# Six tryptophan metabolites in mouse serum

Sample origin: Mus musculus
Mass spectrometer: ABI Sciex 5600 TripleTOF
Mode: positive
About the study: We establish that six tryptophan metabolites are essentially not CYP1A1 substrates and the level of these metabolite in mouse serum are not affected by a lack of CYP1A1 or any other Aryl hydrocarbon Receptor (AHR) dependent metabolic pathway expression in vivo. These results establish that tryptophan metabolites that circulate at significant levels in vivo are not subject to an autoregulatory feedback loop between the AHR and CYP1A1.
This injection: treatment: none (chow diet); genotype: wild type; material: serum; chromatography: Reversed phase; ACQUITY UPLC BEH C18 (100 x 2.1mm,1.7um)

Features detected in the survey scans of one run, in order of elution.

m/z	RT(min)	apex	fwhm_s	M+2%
223.0923	5.31	1.7e2	31	-
171.0987	5.31	1.4e2	18	-
154.9656	5.31	6.3e1	13	-
279.1322	5.35	8.8e2	13	-
457.2619	5.35	3.4e2	8	-
211.0940	5.35	2.0e2	10	-
89.9389	5.35	1.8e2	109	-
275.1586	5.35	1.4e2	13	-
195.9093	5.35	1.3e2	52	-
393.2923	5.35	9.7e1	16	-
98.9600	5.35	9.1e1	16	-
209.1098	5.35	8.4e1	16	-
384.3090	5.35	7.5e1	16	-
183.1004	5.40	1.2e3	13	-
137.0950	5.40	4.6e2	13	-
119.0849	5.40	3.5e2	10	-
257.1455	5.40	9.4e1	16	-
60.0438	5.40	7.0e1	21	-
388.2183	5.44	1.1e3	8	-
515.2789	5.44	3.3e2	13	-
116.0699	5.44	1.1e2	18	-
283.1140	5.48	1.6e3	18	-
343.1453	5.48	1.1e3	8	-
507.1144	5.48	3.5e2	18	-
91.0536	5.48	3.2e2	10	-
308.0901	5.48	2.3e2	13	-
265.1027	5.48	2.2e2	44	-
387.1612	5.48	1.3e2	13	-
159.9618	5.53	1.5e2	36	-
174.0542	5.53	1.5e2	16	-
258.0171	5.57	2.2e3	8	-
232.1525	5.61	1.1e3	8	-
563.2307	5.61	9.7e2	8	-
243.1213	5.61	7.4e2	18	-
114.0903	5.61	4.0e2	18	-
263.0915	5.61	2.1e2	18	-
765.4083	5.61	1.8e2	26	-
272.1174	5.66	1.3e3	13	-
302.0437	5.66	1.0e3	13	-
723.4009	5.66	5.6e2	16	-
145.0476	5.66	3.8e2	13	-
335.1228	5.66	3.7e2	49	-
209.1154	5.66	1.8e2	21	-
236.9384	5.66	1.6e2	31	-
156.9646	5.66	1.5e2	54	-
83.9963	5.66	1.5e2	85	-
313.1428	5.66	1.5e2	26	-
72.9362	5.66	1.3e2	168	-
186.9548	5.66	1.2e2	93	-
164.9199	5.66	1.1e2	31	-
166.0866	5.66	1.1e2	16	-
312.2369	5.70	5.4e2	13	-
626.3494	5.70	3.5e2	34	-
267.1785	5.70	3.0e2	13	-
208.9423	5.70	2.8e2	49	-
420.1771	5.70	2.2e2	10	-
665.3570	5.74	3.0e2	18	-
249.1856	5.74	1.9e2	10	-
211.0960	5.74	1.8e2	36	-
175.0716	5.79	2.0e3	10	-
153.0899	5.79	1.7e3	8	-
169.0851	5.79	9.4e2	13	-
307.1124	5.79	8.6e2	21	-
787.3920	5.79	3.4e2	13	-
552.3140	5.79	2.1e2	10	-
372.2189	5.83	2.7e2	18	-
358.1993	5.83	2.1e2	47	-
413.2647	5.83	1.8e2	49	-
177.0904	5.83	9.8e1	26	-
143.9580	5.83	8.8e1	41	-
596.3390	5.87	1.1e3	23	-
355.1479	5.92	1.1e3	8	-
829.1715	5.92	8.5e2	8	-
267.1178	5.92	5.7e2	26	-
377.1758	5.92	2.6e2	18	-
423.1652	5.92	1.7e2	23	-
876.4773	5.96	5.4e2	18	-
140.0670	5.96	4.2e2	65	-
834.4681	5.96	3.9e2	28	-
213.1097	6.00	1.3e3	21	-
499.2865	6.00	1.2e3	16	-
195.0987	6.00	1.0e3	13	-
128.9498	6.00	1.9e2	106	-
627.3543	6.00	1.8e2	31	-
194.1168	6.00	1.5e2	39	-
427.7517	6.05	2.7e2	16	-
181.0826	6.09	5.1e2	18	-
162.0746	6.09	3.4e2	47	-
620.7429	6.09	2.2e2	18	-
664.3883	6.09	1.8e2	13	-
307.0808	6.09	1.8e2	34	-
173.0775	6.09	1.5e2	41	-
151.0745	6.13	2.0e3	10	-
123.0797	6.13	9.2e2	21	-
139.0742	6.13	7.7e2	8	-
239.0874	6.13	6.1e2	13	-
945.5359	6.13	2.5e2	16	-
660.3156	6.13	1.4e2	16	-
707.4058	6.17	1.8e3	10	-
259.1498	6.17	2.8e2	26	-
343.2150	6.17	2.4e2	13	-
513.2681	6.17	1.9e2	16	-
313.1451	6.17	1.9e2	23	-
177.0894	6.17	9.8e1	23	-
453.2779	6.17	7.5e1	18	-
255.1188	6.22	2.2e3	8	-
253.1031	6.22	2.0e3	10	-
373.1455	6.22	1.1e3	10	-
197.1162	6.22	9.7e2	8	-
311.2057	6.22	4.4e2	10	-
356.2626	6.22	4.0e2	10	-
328.2300	6.22	2.6e2	13	-
615.8455	6.22	1.1e2	16	-
393.2074	6.22	9.5e1	13	-
481.2600	6.26	1.8e3	8	-
434.1887	6.26	3.7e2	10	-
516.2559	6.26	1.9e2	16	-
663.3791	6.26	1.1e2	21	-
113.1058	6.26	9.1e1	18	-
771.2863	6.30	7.9e2	31	-
158.1163	6.30	5.2e2	13	-
811.2662	6.30	5.1e2	26	-
483.2871	6.30	3.9e2	13	-
737.4161	6.30	3.6e2	21	-
822.2545	6.30	3.5e2	34	-
96.9599	6.30	3.1e2	75	-
782.2793	6.30	3.1e2	39	-
185.1141	6.30	2.9e2	13	-
347.1654	6.30	2.9e2	18	-
775.4534	6.30	2.4e2	10	-
156.9648	6.30	1.5e2	21	-
763.4301	6.30	1.5e2	21	-
838.7245	6.30	1.5e2	13	-
539.7985	6.30	1.3e2	13	-
163.0748	6.30	9.7e1	21	-
159.9624	6.30	7.8e1	13	-
224.1249	6.35	8.0e2	10	-
421.2013	6.35	3.5e2	16	-
153.0904	6.35	8.4e1	18	-
272.0327	6.39	1.1e3	10	-
125.0586	6.39	9.7e2	10	-
223.0927	6.39	6.2e2	21	-
588.3722	6.39	3.1e2	13	-
294.6890	6.39	1.7e2	18	-
318.0373	6.39	1.5e2	28	-
610.3527	6.43	1.9e3	13	-
313.0593	6.43	1.3e3	21	-
204.1211	6.43	1.3e3	8	-
226.1036	6.43	1.2e3	8	-
188.0694	6.43	1.1e3	13	-
818.4731	6.43	8.6e2	23	-
225.1089	6.43	4.0e2	10	-
823.2537	6.43	2.6e2	10	-
398.7487	6.43	2.4e2	21	-
533.2476	6.43	2.2e2	23	-
633.4281	6.43	1.9e2	13	-
571.7965	6.43	1.5e2	18	-
535.2442	6.43	1.2e2	18	-
508.8089	6.43	1.1e2	16	-
538.8212	6.48	4.1e2	13	-
772.2911	6.48	3.0e2	39	-
833.2474	6.48	3.0e2	23	-
169.0838	6.48	2.9e2	18	-
413.2628	6.48	2.2e2	62	-
624.3312	6.48	2.1e2	26	-
404.7510	6.48	1.1e2	23	-
130.0640	6.52	5.3e2	21	-
308.0880	6.52	3.2e2	21	-
392.2856	6.52	2.7e2	13	-
595.3310	6.52	2.6e2	18	-
375.1954	6.52	2.6e2	16	-
56.0112	6.52	1.3e2	80	-
577.0311	6.52	1.3e2	10	-
55.9336	6.52	9.0e1	36	-
848.4824	6.56	3.8e2	13	-
830.9892	6.56	1.8e2	23	-
97.9671	6.56	1.1e2	78	-
355.2299	6.61	6.4e2	8	-
400.2880	6.61	4.4e2	13	-
942.0504	6.61	3.9e2	10	-
552.8084	6.61	2.7e2	10	-
572.2938	6.61	2.2e2	21	-
886.5223	6.61	2.1e2	18	-
161.0946	6.61	1.6e2	36	-
217.1039	6.61	1.4e2	49	-
699.4438	6.61	1.4e2	23	-
303.1767	6.65	1.2e3	16	-
833.4907	6.65	8.1e2	10	-
283.1114	6.65	5.0e2	16	-
594.3523	6.65	4.1e2	13	-
959.5487	6.65	3.1e2	31	-
616.8345	6.65	2.8e2	10	-
279.1188	6.65	2.5e2	39	-
460.2820	6.65	2.4e2	31	-
532.2993	6.65	2.3e2	21	-
384.3080	6.65	2.3e2	21	-
614.0525	6.65	2.3e2	21	-
721.4203	6.69	1.5e3	23	-
929.5386	6.69	8.7e2	21	-
112.9547	6.69	5.8e2	111	-
